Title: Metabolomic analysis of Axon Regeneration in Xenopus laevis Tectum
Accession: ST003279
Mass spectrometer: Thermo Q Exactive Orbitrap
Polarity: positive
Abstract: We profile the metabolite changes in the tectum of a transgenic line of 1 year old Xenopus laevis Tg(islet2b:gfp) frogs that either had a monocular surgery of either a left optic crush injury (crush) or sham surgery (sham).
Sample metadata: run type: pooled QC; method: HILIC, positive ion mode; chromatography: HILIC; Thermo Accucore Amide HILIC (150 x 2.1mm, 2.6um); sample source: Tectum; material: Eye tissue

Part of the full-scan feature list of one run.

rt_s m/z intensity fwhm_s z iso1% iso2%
165 198.0967 1.9e5 9 - - -
165 251.1840 1.9e5 9 - - -
165 138.0422 1.5e5 9 - - -
165 288.2881 1.4e5 11 1 16 -
165 240.1793 1.3e5 9 - - -
165 272.0989 1.1e5 9 - - -
165 284.3214 1.1e5 11 - - -
165 208.1170 1.0e5 12 - - -
165 828.5126 1.0e5 23 1 38 -
165 362.3034 9.0e4 18 1 26 -
165 156.1376 8.6e4 11 - - -
165 774.5395 8.5e4 9 1 52 -
165 750.5402 8.4e4 9 - - -
165 200.0535 8.3e4 17 - - -
165 222.1689 8.3e4 12 - - -
165 195.0980 8.0e4 12 - - -
165 785.4897 7.5e4 16 - - -
165 273.0829 7.5e4 9 - - -
165 462.3472 7.2e4 8 - - -
165 360.2878 6.5e4 27 - - -
165 200.2363 6.5e4 12 - - -
165 320.2931 6.4e4 23 - - -
165 273.2604 6.3e4 9 - - -
165 250.2001 6.2e4 12 - - -
165 599.3870 5.7e4 9 - - -
165 460.2667 5.7e4 6 - - -
165 316.3194 5.4e4 9 - - -
165 388.2398 5.4e4 20 - - -
165 390.3346 5.0e4 23 - - -
165 252.1428 5.0e4 9 - - -
165 748.5241 4.6e4 12 1 62 -
165 388.3190 4.6e4 4 - - -
165 838.5331 4.0e4 9 1 60 -
165 812.5186 3.6e4 9 - - -
165 330.3137 3.3e4 9 - - -
166 133.0755 2.2e5 9 - - -
166 210.1340 9.1e4 9 - - -
166 291.2147 9.0e4 6 - - -
166 284.3362 8.2e4 11 1 33 -
166 137.0419 6.7e4 6 - - -
166 220.0892 5.9e4 11 - - -
166 123.0549 4.0e4 11 - - -
166 183.0998 3.6e4 9 - - -
167 119.1176 7.5e4 9 - - -
167 119.0852 4.5e4 12 - - -
167 137.0479 4.3e4 8 - - -
167 148.0961 4.2e4 9 - - -
167 214.2518 4.1e4 11 - - -
167 160.0303 3.5e4 12 - - -
167 146.0182 3.2e4 16 - - -
169 284.3231 7.8e4 10 - - -
170 236.1494 2.0e5 12 1 11 -
170 124.0865 1.7e5 12 - - -
170 155.1172 7.6e4 12 - - -
171 146.9797 3.5e4 11 - - -
173 285.3282 4.5e4 8 - - -
176 87.1000 1.3e5 5 - - -
176 103.0947 9.6e4 5 - - -
176 137.0449 2.3e5 4 - - -
177 79.9901 4.1e5 3 - - -
177 286.3091 3.4e5 4 1 18 -
177 84.0640 2.6e5 3 - - -
177 69.0452 2.4e5 3 - - -
177 102.0550 2.4e5 3 - - -
177 97.0761 1.4e5 4 - - -
177 652.4086 1.1e5 3 - - -
177 268.2107 9.4e4 4 - - -
177 462.3475 9.0e4 3 - - -
177 765.5229 8.7e4 4 - - -
177 599.3875 8.6e4 3 - - -
177 766.5365 8.0e4 4 - - -
177 522.3170 7.4e4 3 1 30 -
177 452.2654 7.4e4 4 - - -
177 115.1228 7.2e4 4 - - -
177 768.5513 7.2e4 15 - - -
177 790.5346 6.9e4 15 - - -
177 873.5423 6.8e4 3 - - -
177 728.5560 5.9e4 3 - - -
177 284.3404 5.7e4 4 - - -
177 460.2671 5.7e4 4 - - -
177 300.2884 5.5e4 3 - - -
177 635.3641 5.4e4 3 1 29 -
177 369.4267 5.2e4 3 - - -
177 742.4466 5.0e4 3 - - -
177 700.5249 4.9e4 4 - - -
177 155.0751 4.9e4 4 - - -
177 414.3347 4.5e4 4 - - -
177 327.3800 4.4e4 3 - - -
177 84.0577 4.3e4 5 - - -
177 751.5435 4.3e4 4 1 43 -
177 402.3560 4.2e4 4 - - -
177 393.2842 4.2e4 3 - - -
177 609.3860 4.1e4 4 - - -
177 421.3154 3.6e4 3 - - -
177 585.2857 3.5e4 7 - - -
177 464.3447 3.4e4 5 - - -
177 129.1019 3.3e4 5 - - -
177 587.2721 3.3e4 6 - - -
177 75.0939 3.2e4 4 - - -
182 97.0761 1.6e5 7 - - -
